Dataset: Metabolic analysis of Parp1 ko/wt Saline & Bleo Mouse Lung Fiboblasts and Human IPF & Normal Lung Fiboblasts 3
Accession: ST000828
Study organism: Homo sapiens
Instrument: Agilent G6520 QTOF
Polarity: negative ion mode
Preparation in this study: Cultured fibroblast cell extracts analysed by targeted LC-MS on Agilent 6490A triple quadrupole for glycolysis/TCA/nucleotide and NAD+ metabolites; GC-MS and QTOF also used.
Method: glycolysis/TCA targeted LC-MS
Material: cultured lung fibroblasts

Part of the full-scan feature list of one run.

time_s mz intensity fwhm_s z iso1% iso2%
1085 350.826 2.2e3 20 - - -
1085 172.899 1.8e3 45 - - -
1085 442.764 1.7e3 36 - - -
1085 684.733 1.6e3 27 - - -
1085 290.862 1.2e3 45 - - -
1085 372.831 1.2e3 30 - - -
1085 252.849 1.1e3 18 - - -
1085 388.788 9.8e2 8 - - -
1086 370.833 2.0e3 34 - - -
1086 306.834 1.2e3 18 - - -
1086 312.811 1.1e3 19 - - -
1086 326.986 9.3e2 27 - - -
1086 388.782 9.2e2 32 - - -
1086 604.735 9.0e2 8 - - -
1087 332.872 1.6e3 26 - - -
1087 312.868 1.2e3 15 - - -
1087 196.934 1.1e3 6 - - -
1087 508.764 9.7e2 10 - - -
1087 706.716 9.1e2 6 - - -
1087 291.029 8.1e2 11 - - -
1087 288.827 7.9e2 18 - - -
1088 602.741 2.9e3 29 - - -
1088 310.875 1.2e3 39 - - -
1088 326.991 8.2e2 8 - - -
1089 134.924 1.4e3 30 - - -
1089 626.700 9.9e2 8 - - -
1089 464.744 8.1e2 10 - - -
1090 272.867 1.6e3 16 - - -
1090 171.136 1.0e3 43 - - -
1091 996.273 1.5e3 15 - - -
1091 261.059 1.1e3 16 - - -
1091 236.024 1.0e3 14 - - -
1091 284.270 9.6e2 5 - - -
1092 558.063 2.3e3 47 1 22 -
1092 992.682 1.2e3 10 - - -
1092 984.005 9.3e2 5 - - -
1093 842.413 8.9e2 13 - - -
1094 154.936 2.1e3 7 - - -
1094 999.472 1.8e3 18 - - -
1094 1018.929 8.9e2 11 - - -
1094 249.034 8.5e2 14 - - -
1095 883.004 3.5e3 12 1 31 33
1095 999.276 2.4e3 20 - - -
1095 604.067 2.2e3 12 - - -
1095 832.063 1.8e3 10 3 101 -
1095 959.976 1.1e3 5 - - -
1095 998.675 9.8e2 21 - - -
1095 708.343 9.4e2 12 - - -
1095 286.833 8.9e2 25 - - -
1096 999.071 2.5e3 20 1 29 -
1096 707.913 2.3e3 12 - - -
1096 998.877 2.0e3 20 1 52 -
1096 707.778 1.9e3 13 - - -
1096 904.988 1.6e3 10 - - -
1096 807.995 1.6e3 9 - - -
1096 867.031 1.6e3 11 - - -
1096 999.676 1.3e3 19 - - -
1096 428.795 9.0e2 5 - - -
1097 588.073 2.7e3 14 - - -
1097 920.957 2.1e3 12 1 43 43
1097 749.072 1.6e3 11 - - -
1097 307.076 1.6e3 18 - - -
1097 831.896 1.1e3 10 3 180 -
1097 731.100 1.0e3 6 - - -
1097 707.624 9.0e2 11 - - -
1098 991.084 3.2e3 17 - - -
1098 708.054 2.7e3 16 - - -
1098 860.941 2.3e3 18 - - -
1098 825.736 2.2e3 15 - - -
1098 942.943 1.2e3 14 1 46 46
1098 261.062 7.9e2 6 - - -
1099 708.203 2.6e3 10 - - -
1099 844.971 2.1e3 16 1 37 50
1099 338.047 1.7e3 16 - - -
1099 1033.995 1.5e3 12 - - -
1099 791.036 1.1e3 12 - - -
1099 554.121 9.9e2 12 - - -
1100 304.061 3.1e3 16 - - -
1100 136.891 2.1e3 13 - - -
1100 748.070 1.8e3 14 - - -
1100 832.728 1.1e3 17 - - -
1100 305.225 1.1e3 15 - - -
1101 128.035 2.1e3 19 - - -
1101 342.016 1.3e3 17 - - -
1101 809.009 1.1e3 17 - - -
1101 862.938 1.1e3 19 1 54 -
1101 285.101 8.5e2 6 - - -
1101 308.074 8.5e2 12 - - -
1102 324.045 3.1e3 16 2 33 -
1102 316.060 1.4e3 20 - - -
1102 693.058 1.4e3 16 - - -
1102 143.046 1.2e3 14 - - -
1102 325.038 1.1e3 9 - - -
1102 254.078 1.0e3 9 - - -
1102 736.043 8.3e2 11 - - -
1102 934.872 8.1e2 18 - - -
1103 306.569 1.3e3 16 - - -
1103 999.664 1.2e3 8 - - -
1103 766.999 1.0e3 17 - - -
1103 861.943 9.4e2 13 - - -
1104 959.990 1.9e3 18 - - -
1104 1176.235 1.6e3 31 - - -
1104 827.984 1.5e3 181 1 78 -
1104 655.106 1.3e3 16 1 35 -
1104 116.927 1.0e3 18 - - -
1104 762.966 9.4e2 18 - - -
1104 679.062 8.9e2 5 1 52 -
1104 343.024 8.3e2 13 - - -
1104 708.208 8.2e2 5 - - -
1104 845.984 7.8e2 8 - - -
1105 673.077 2.5e3 16 1 27 -
1105 344.029 1.5e3 28 - - -
1105 984.006 1.2e3 17 - - -
1105 121.030 8.8e2 30 - - -
1105 1063.021 8.1e2 56 - - -
1105 845.970 7.9e2 8 - - -
1106 672.083 2.7e3 16 - - -
1106 798.943 2.0e3 17 1 30 86
1106 782.969 1.7e3 17 1 56 -
1106 1012.151 1.1e3 9 - - -
1107 711.035 2.0e3 18 1 21 -
1107 693.063 1.3e3 13 - - -
1107 306.564 1.0e3 8 - - -
1107 1050.107 8.2e2 13 - - -
1108 194.947 1.2e3 19 - - -
1108 158.987 8.8e2 8 - - -
1110 384.031 1.5e3 15 - - -
1110 270.932 1.2e3 16 - - -
1110 473.934 1.0e3 8 - - -
1111 247.044 2.7e3 19 - - -
1111 435.981 1.8e3 13 - - -
1111 437.973 1.2e3 12 - - -
1111 497.980 1.1e3 15 - - -
1112 473.937 9.7e2 13 - - -
1115 284.267 1.1e3 68 - - -
1115 272.864 8.8e2 41 - - -
1115 193.054 7.8e2 43 - - -
1116 346.791 8.1e2 8 - - -
1117 152.937 1.1e3 47 - - -
1119 158.990 1.1e3 5 - - -
1119 134.864 1.1e3 18 - - -
1120 261.064 1.0e3 23 - - -
1121 92.928 9.1e2 31 - - -
1121 132.867 8.5e2 18 - - -
1122 220.888 1.0e3 14 - - -
1123 959.987 1.8e3 59 - - -
1123 349.039 1.1e3 6 - - -
1124 281.246 9.8e2 12 - - -
1124 171.137 9.4e2 14 - - -
1125 217.002 3.4e3 79 - - -
1125 691.974 1.3e3 181 - - -
1125 959.973 1.1e3 13 - - -
1125 285.099 1.0e3 70 - - -
1125 241.215 9.1e2 12 - - -
1125 230.848 8.1e2 14 - - -
1126 305.062 1.5e3 8 - - -
1127 458.926 3.4e3 15 1 15 -
1127 176.983 2.1e3 118 - - -
1127 482.969 2.0e3 14 - - -
1127 289.068 1.4e3 16 - - -
1128 442.951 1.8e3 14 - - -
1128 135.031 1.2e3 26 - - -
1128 404.996 1.1e3 14 - - -
1128 983.998 9.6e2 25 - - -
1128 444.946 9.4e2 11 - - -
1129 420.971 2.4e3 16 - - -
1129 343.071 2.2e3 19 - - -
1129 336.016 1.2e3 10 - - -
1129 373.969 9.3e2 12 - - -
1129 532.858 8.1e2 17 - - -
1130 369.019 2.9e3 17 - - -
1130 460.921 1.7e3 18 - - -
1130 406.983 9.6e2 13 - - -
1131 422.959 1.9e3 17 - - -
1131 390.959 1.5e3 11 - - -
1131 733.039 1.1e3 10 - - -
1131 695.083 1.1e3 12 - - -
1131 253.215 8.2e2 10 - - -
1132 496.889 9.1e2 17 - - -
1133 353.002 2.2e3 14 - - -
1133 158.988 8.8e2 17 - - -
1134 116.971 2.0e3 70 - - -
1134 246.888 1.3e3 33 - - -
1134 534.854 1.1e3 15 - - -
1135 232.918 1.6e3 40 - - -
1135 270.932 1.4e3 32 - - -
1136 249.033 1.1e3 50 - - -
1136 984.020 8.3e2 10 - - -
1137 275.018 1.9e3 16 - - -
1138 691.980 8.5e2 14 - - -
1139 332.019 1.7e3 10 - - -
1139 114.980 1.1e3 60 - - -
1139 192.901 1.0e3 46 - - -
1139 194.950 9.7e2 16 - - -
1139 134.893 8.5e2 13 - - -
1140 312.970 1.2e3 13 - - -
1140 308.886 9.5e2 18 - - -
1141 275.015 2.2e3 9 - - -
1141 143.002 9.3e2 22 - - -
1142 294.820 8.0e2 42 - - -
